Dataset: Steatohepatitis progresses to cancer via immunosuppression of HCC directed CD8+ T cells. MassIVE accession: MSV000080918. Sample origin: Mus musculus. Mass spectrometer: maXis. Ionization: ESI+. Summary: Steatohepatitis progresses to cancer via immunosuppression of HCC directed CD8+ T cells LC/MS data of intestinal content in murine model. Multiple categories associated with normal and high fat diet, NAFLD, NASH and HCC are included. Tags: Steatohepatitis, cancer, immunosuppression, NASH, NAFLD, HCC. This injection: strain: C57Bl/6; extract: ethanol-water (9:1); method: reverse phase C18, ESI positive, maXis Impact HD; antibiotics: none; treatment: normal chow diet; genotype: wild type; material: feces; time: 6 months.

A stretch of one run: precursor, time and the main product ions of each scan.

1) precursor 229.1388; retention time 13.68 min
[119.974,59] [149.068,74] [163.965,44] [189.117,104] [201.123,55] [204.099,100] [211.121,92] [229.141,999]

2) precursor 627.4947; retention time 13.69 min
[93.037,11] [95.084,8] [201.116,19] [202.120,11] [216.135,9] [219.086,11] [234.126,9] [319.221,27] [321.238,12] [322.234,9] [337.196,9] [347.256,51] [348.267,17] [349.265,17] [586.048,11] [616.758,8] [624.489,19] [624.538,9] [625.385,18] [625.484,141] [625.555,28] [627.494,999]

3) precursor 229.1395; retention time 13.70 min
[119.965,80] [121.961,86] [130.089,83] [134.069,138] [148.090,100] [149.065,80] [161.025,93] [182.977,62] [184.888,107] [189.113,180] [200.096,80] [212.110,104] [229.140,999]

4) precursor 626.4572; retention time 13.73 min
[151.077,43] [172.074,89] [173.082,94] [186.088,51] [188.108,66] [191.107,78] [201.113,364] [202.121,179] [204.144,48] [216.137,999] [217.143,255] [319.231,229] [321.236,49] [343.226,65] [347.256,84] [352.164,45] [409.307,175] [410.300,49] [592.475,53] [623.466,224] [624.467,121] [626.464,400]

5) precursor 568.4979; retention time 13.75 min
[76.040,129] [97.101,65] [149.135,53] [163.148,63] [200.895,59] [233.222,65] [251.238,171] [264.274,85] [282.279,155] [309.327,55] [326.266,999] [327.275,204] [328.281,62] [344.213,50] [344.279,405] [345.277,142] [493.465,63] [550.489,50] [550.526,83] [551.537,65] [565.440,145] [565.565,63]

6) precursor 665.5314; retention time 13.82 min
[97.101,34] [181.855,20] [190.901,19] [218.151,29] [226.977,19] [242.122,20] [246.152,72] [450.414,20] [523.471,53] [589.443,24] [606.548,45] [612.436,19] [631.468,50] [644.512,26] [644.553,19] [646.481,55] [661.544,20] [662.525,62] [663.119,32] [663.505,43] [663.549,45] [665.534,999]

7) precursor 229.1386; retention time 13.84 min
[119.977,99] [130.083,58] [145.956,67] [147.091,67] [158.096,135] [163.957,112] [181.969,70] [183.968,61] [184.883,96] [186.979,83] [189.072,35] [190.094,77] [200.150,106] [204.100,64] [211.122,67] [229.140,999]

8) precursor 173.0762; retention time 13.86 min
[90.974,56] [100.110,80] [173.077,999]

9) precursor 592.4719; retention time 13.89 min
[174.087,13] [188.108,56] [189.100,18] [202.122,183] [203.125,14] [216.139,28] [217.144,57] [269.099,12] [380.219,11] [511.285,14] [532.422,16] [548.411,46] [550.419,12] [562.426,22] [563.435,12] [564.426,13] [576.442,308] [577.444,180] [578.454,23] [589.489,22] [590.475,88] [592.472,999]

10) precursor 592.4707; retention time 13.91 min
[173.084,9] [174.088,13] [188.106,20] [201.114,7] [202.121,84] [203.123,12] [216.135,9] [217.147,24] [218.149,11] [511.283,6] [520.420,6] [532.419,18] [548.409,34] [549.416,23] [562.423,11] [563.428,10] [564.434,11] [576.442,252] [577.443,118] [578.446,41] [590.472,57] [592.472,999]

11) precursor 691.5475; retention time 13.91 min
[313.270,6] [353.261,14] [355.269,7] [361.265,11] [383.194,7] [415.290,16] [435.305,8] [609.930,6] [685.822,5] [687.517,6] [687.553,7] [688.506,11] [688.549,26] [689.441,7] [689.547,17] [689.697,7] [691.550,999]

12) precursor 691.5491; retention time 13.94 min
[121.101,22] [226.953,13] [264.174,17] [267.132,18] [275.124,13] [276.151,14] [353.262,17] [375.283,17] [415.080,13] [415.286,40] [463.323,15] [507.791,16] [599.437,13] [631.462,20] [647.447,12] [687.540,14] [688.500,14] [688.553,44] [689.239,13] [689.528,31] [689.573,51] [691.546,999]

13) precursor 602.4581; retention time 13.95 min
[276.137,26] [293.142,30] [309.136,27] [321.133,89] [322.142,121] [323.148,70] [335.146,22] [338.178,36] [348.153,24] [362.181,21] [391.206,26] [474.291,31] [475.303,33] [502.328,26] [516.343,42] [517.345,39] [530.359,26] [544.382,23] [572.405,34] [599.495,25] [599.541,28] [602.457,999]

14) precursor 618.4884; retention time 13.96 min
[174.093,14] [188.105,58] [202.121,136] [203.125,23] [216.140,31] [217.145,27] [218.144,12] [265.087,16] [310.140,14] [558.426,30] [559.436,13] [574.426,56] [575.446,17] [588.445,21] [589.439,20] [590.442,23] [602.457,107] [603.466,62] [604.470,31] [615.484,22] [616.498,23] [618.488,999]

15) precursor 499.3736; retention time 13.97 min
[104.994,51] [119.007,142] [120.967,33] [131.004,25] [203.121,25] [245.139,24] [254.243,19] [257.207,25] [283.218,34] [290.250,20] [425.364,29] [426.334,28] [438.868,29] [439.351,33] [440.354,27] [453.230,19] [454.424,19] [482.447,33] [484.393,23] [495.866,28] [496.416,24] [499.372,999]

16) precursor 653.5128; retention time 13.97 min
[121.098,35] [194.132,35] [255.073,35] [275.167,41] [275.209,31] [307.261,40] [346.249,68] [371.229,30] [375.293,35] [381.435,44] [396.273,39] [426.348,35] [578.200,31] [586.522,73] [597.328,35] [649.534,35] [650.502,64] [650.980,35] [651.440,34] [651.491,183] [651.580,41] [653.514,999]

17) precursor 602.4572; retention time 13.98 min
[265.143,26] [276.139,27] [292.134,36] [293.139,54] [294.145,47] [295.150,26] [320.127,30] [321.138,87] [322.142,109] [323.150,35] [348.162,25] [376.190,30] [390.202,40] [502.340,25] [516.351,47] [530.361,25] [544.378,39] [545.387,25] [572.396,29] [572.421,42] [587.436,48] [602.457,999]

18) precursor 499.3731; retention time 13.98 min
[104.993,49] [119.008,115] [137.056,23] [187.148,22] [198.130,19] [202.123,24] [211.204,19] [217.144,25] [313.276,24] [339.187,18] [391.178,18] [401.798,23] [415.221,18] [439.347,47] [440.329,21] [452.384,18] [493.442,21] [493.747,29] [496.403,19] [496.504,28] [497.224,24] [499.373,999]

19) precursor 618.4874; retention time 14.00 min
[130.067,31] [139.114,24] [168.143,27] [171.085,21] [201.109,22] [202.119,85] [203.121,36] [218.153,26] [225.163,20] [281.101,20] [308.122,19] [310.140,32] [575.462,19] [588.443,21] [590.458,20] [600.704,26] [602.455,165] [603.422,33] [604.471,54] [615.486,38] [616.532,40] [618.487,999]

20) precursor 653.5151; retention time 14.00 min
[81.071,41] [194.125,44] [208.148,37] [233.153,44] [234.225,46] [239.236,58] [264.265,38] [331.257,35] [334.179,46] [344.242,43] [346.246,65] [355.259,35] [389.398,43] [419.313,72] [450.348,38] [602.487,44] [615.543,57] [619.552,49] [631.480,48] [632.491,44] [651.500,219] [653.519,999]

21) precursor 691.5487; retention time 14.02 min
[108.085,35] [141.125,31] [147.119,33] [177.126,27] [207.089,31] [227.152,25] [301.071,34] [305.203,26] [306.269,26] [353.261,23] [371.264,24] [381.318,25] [419.317,24] [429.278,24] [483.418,31] [567.269,29] [673.587,24] [688.550,128] [688.831,24] [689.483,31] [689.528,83] [691.549,999]

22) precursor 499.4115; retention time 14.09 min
[83.086,54] [87.041,70] [99.118,73] [132.996,61] [158.885,61] [166.026,103] [185.013,54] [192.976,103] [275.116,61] [292.035,58] [430.379,73] [445.140,48] [466.680,91] [468.307,36] [496.287,58] [496.384,324] [496.543,39] [499.409,999]

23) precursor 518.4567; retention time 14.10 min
[119.081,75] [149.129,75] [202.121,57] [207.098,61] [280.254,57] [280.276,132] [281.266,75] [294.312,107] [295.286,103] [330.848,103] [379.300,61] [402.211,118] [403.363,75] [470.217,75] [477.171,107] [499.168,82] [515.348,450] [515.400,82] [515.448,82] [515.482,136] [516.362,200] [518.453,999]

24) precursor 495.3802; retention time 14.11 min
[158.961,25] [187.033,34] [236.172,40] [247.259,49] [268.161,40] [339.298,31] [399.244,23] [454.988,26] [471.695,26] [477.387,35] [480.171,28] [487.804,31] [491.166,17] [492.380,52] [493.227,17] [493.271,45] [493.310,79] [493.392,40] [493.739,31] [495.382,999]

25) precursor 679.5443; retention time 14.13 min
[109.100,35] [123.115,59] [133.098,45] [227.032,34] [240.158,41] [268.264,31] [308.945,45] [313.264,34] [339.251,66] [488.444,34] [537.489,567] [538.483,278] [570.352,33] [621.484,34] [627.497,39] [674.513,46] [676.486,76] [677.215,39] [677.443,110] [677.496,109] [677.565,142] [679.549,999]

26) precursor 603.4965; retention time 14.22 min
[124.042,21] [142.932,33] [155.105,26] [170.103,26] [174.091,24] [256.257,24] [309.116,21] [321.141,27] [323.147,30] [334.145,39] [345.234,21] [347.250,115] [348.257,25] [358.297,22] [517.344,35] [533.022,30] [586.747,22] [600.436,30] [601.429,44] [601.477,47] [601.532,27] [603.492,999]

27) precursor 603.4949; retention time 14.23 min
[142.937,107] [166.084,27] [176.104,28] [200.112,27] [204.105,29] [345.173,25] [346.208,27] [347.253,61] [403.281,26] [425.099,37] [516.290,28] [516.329,27] [525.310,29] [563.420,48] [585.523,27] [591.453,34] [600.446,54] [600.504,44] [601.410,27] [601.495,38] [601.838,26] [603.495,999]

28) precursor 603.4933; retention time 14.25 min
[142.942,55] [145.024,57] [250.125,55] [277.220,61] [293.299,66] [302.173,62] [323.140,85] [346.194,78] [347.193,61] [347.261,163] [348.271,85] [349.259,53] [378.236,64] [478.127,72] [503.329,55] [560.435,66] [590.457,79] [591.464,97] [600.455,81] [601.427,112] [601.501,227] [603.490,999]

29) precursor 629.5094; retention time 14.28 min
[87.042,19] [125.017,24] [223.061,20] [265.118,22] [306.050,24] [313.159,23] [319.228,28] [320.168,22] [331.260,19] [347.257,101] [349.274,25] [355.064,23] [373.083,21] [397.358,19] [506.357,19] [558.955,19] [616.468,28] [626.402,26] [626.479,36] [627.488,75] [627.559,46] [629.509,999]

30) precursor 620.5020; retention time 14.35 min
[186.092,22] [202.122,81] [214.122,34] [322.139,27] [495.338,29] [559.412,26] [560.441,44] [576.436,58] [577.442,36] [579.473,24] [590.457,23] [592.475,27] [602.452,23] [604.470,371] [604.551,23] [605.472,260] [606.472,47] [617.401,36] [617.519,29] [617.600,29] [618.474,181] [620.502,999]

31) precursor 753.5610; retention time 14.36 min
[257.204,35] [260.169,16] [277.165,30] [285.193,23] [475.044,17] [497.347,20] [499.342,20] [515.364,43] [627.355,23] [684.927,19] [687.496,19] [687.560,34] [688.545,23] [700.479,17] [715.572,21] [733.754,17] [746.237,17] [749.565,93] [750.565,149] [751.521,66] [751.594,61] [753.559,999]

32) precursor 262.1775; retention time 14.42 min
[91.067,55] [164.105,124] [170.984,60] [201.041,102] [202.079,94] [205.115,90] [206.114,47] [214.985,85] [239.894,166] [243.117,55] [262.177,999]

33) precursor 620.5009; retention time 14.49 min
[188.101,10] [202.120,42] [214.123,10] [216.916,9] [217.142,27] [230.148,9] [242.113,10] [341.350,13] [576.435,71] [577.441,28] [578.450,20] [579.582,11] [590.453,11] [592.461,15] [604.470,367] [605.413,12] [605.475,120] [606.474,41] [617.472,12] [618.451,34] [618.487,34] [620.501,999]

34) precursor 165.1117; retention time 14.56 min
[95.089,111] [120.080,115] [121.105,102] [123.093,132] [125.069,47] [125.093,77] [138.091,132] [145.945,94] [148.084,68] [149.080,106] [165.110,999]

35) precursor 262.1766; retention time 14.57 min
[147.081,116] [175.104,63] [178.121,58] [179.057,43] [179.105,41] [189.092,43] [202.108,51] [202.213,60] [205.046,82] [206.119,77] [217.150,58] [218.114,70] [218.134,82] [220.168,46] [230.987,53] [262.177,999]

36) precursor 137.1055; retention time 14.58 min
[95.057,82] [109.900,52] [118.966,82] [121.083,82] [122.079,86] [123.078,130] [130.059,82] [137.105,999]

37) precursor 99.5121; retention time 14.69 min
[78.999,200] [79.998,65] [84.000,79] [88.005,902] [89.003,53] [97.009,999] [98.008,402]

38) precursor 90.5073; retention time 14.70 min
[79.000,237] [83.991,39] [87.002,148] [88.005,999] [89.003,70]

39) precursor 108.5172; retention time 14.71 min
[78.000,176] [78.999,130] [87.003,999] [89.006,276] [90.947,141] [96.010,889] [97.009,156] [98.013,924] [106.011,135] [106.039,115]

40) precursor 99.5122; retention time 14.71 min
[74.939,87] [77.998,46] [82.997,36] [87.005,137] [88.005,695] [89.002,218] [90.995,50] [91.988,34] [93.002,72] [96.010,37] [97.009,999] [98.007,511]

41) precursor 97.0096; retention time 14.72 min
[85.958,365] [86.006,888] [87.006,999] [88.006,428] [94.012,904]

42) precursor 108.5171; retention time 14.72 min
[77.001,43] [77.998,107] [78.997,20] [82.996,60] [84.987,34] [85.008,37] [86.006,33] [87.005,999] [87.103,36] [88.860,26] [90.945,34] [94.970,27] [95.012,133] [95.967,20] [96.009,602] [96.133,28] [97.009,91] [97.951,28] [98.015,317] [99.948,48] [105.015,25]

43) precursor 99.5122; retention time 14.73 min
[74.937,60] [77.998,100] [78.999,98] [80.930,33] [87.003,292] [88.005,498] [89.002,145] [90.004,29] [91.012,34] [93.001,93] [96.009,328] [97.009,999] [97.971,44] [98.006,305]

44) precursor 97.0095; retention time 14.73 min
[78.001,304] [86.007,122] [87.005,999] [94.009,142] [95.012,309] [97.010,335]

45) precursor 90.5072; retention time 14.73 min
[78.000,112] [79.000,84] [79.017,19] [82.997,20] [83.998,20] [84.947,11] [87.005,999] [88.005,365] [89.001,52]

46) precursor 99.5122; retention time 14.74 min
[78.000,106] [79.000,170] [87.003,922] [88.004,999] [89.003,89] [90.948,102] [96.010,734] [97.009,972] [98.007,159]

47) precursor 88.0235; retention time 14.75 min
[74.936,233] [77.001,263] [78.000,890] [82.997,277] [84.004,160] [85.018,131] [86.008,999] [86.077,182]

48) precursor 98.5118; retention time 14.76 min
[77.002,33] [77.998,84] [82.997,33] [86.008,72] [87.004,887] [88.004,247] [90.007,67] [90.948,65] [92.949,30] [95.011,29] [96.009,999] [96.091,28] [97.009,336]

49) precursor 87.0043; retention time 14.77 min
[80.011,518] [84.016,999]

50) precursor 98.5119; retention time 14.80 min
[77.986,49] [78.003,98] [82.997,37] [86.006,68] [87.005,999] [87.034,34] [88.005,61] [88.024,27] [88.952,15] [89.001,23] [90.008,20] [90.946,56] [95.007,19] [96.009,788] [97.008,147]

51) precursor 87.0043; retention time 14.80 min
[75.010,999] [76.207,183] [87.004,830]

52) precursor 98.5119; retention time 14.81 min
[77.002,51] [77.948,22] [77.998,111] [83.998,19] [86.006,138] [86.963,21] [87.004,999] [89.952,36] [93.004,20] [95.010,50] [96.009,629] [96.069,20] [96.991,27] [97.010,134]

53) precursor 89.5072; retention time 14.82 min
[77.004,12] [77.999,165] [82.999,18] [86.006,97] [87.004,999] [88.003,19]

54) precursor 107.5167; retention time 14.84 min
[75.010,246] [79.020,207] [84.017,546] [85.986,148] [86.007,999] [88.952,231] [93.021,394] [95.013,507] [95.032,162] [96.012,123] [96.030,221] [98.947,123] [104.015,177]

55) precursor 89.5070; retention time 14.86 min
[77.999,169] [82.997,20] [86.006,82] [86.978,11] [87.004,999]

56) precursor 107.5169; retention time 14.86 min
[77.004,177] [84.013,307] [86.007,999] [88.005,125] [88.954,125] [93.020,453] [95.011,484] [99.035,109]

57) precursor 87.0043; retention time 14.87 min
[76.999,207] [84.014,268] [87.005,999]

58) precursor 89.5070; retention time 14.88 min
[77.002,11] [77.999,138] [82.997,17] [86.007,83] [87.004,999] [88.005,18]

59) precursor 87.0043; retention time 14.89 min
[75.996,238] [77.001,659] [78.001,375] [82.092,159] [82.985,306] [84.015,999]

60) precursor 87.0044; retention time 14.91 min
[77.001,719] [84.015,999] [87.004,492]

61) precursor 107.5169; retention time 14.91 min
[75.003,91] [77.002,159] [82.001,78] [84.015,215] [84.028,83] [85.945,61] [86.007,999] [86.989,86] [87.005,397] [88.015,99] [88.935,53] [88.953,131] [90.904,53] [93.021,331] [95.011,121] [96.007,106] [96.024,83] [97.952,220] [98.015,94] [99.945,78] [104.063,43] [105.028,71]

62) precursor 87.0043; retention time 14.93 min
[77.002,863] [84.014,424] [85.007,454] [87.005,999]

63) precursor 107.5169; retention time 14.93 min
[77.004,539] [86.007,999] [87.004,142] [90.901,122] [92.983,111] [93.021,475] [95.012,517] [97.952,161] [102.023,92]
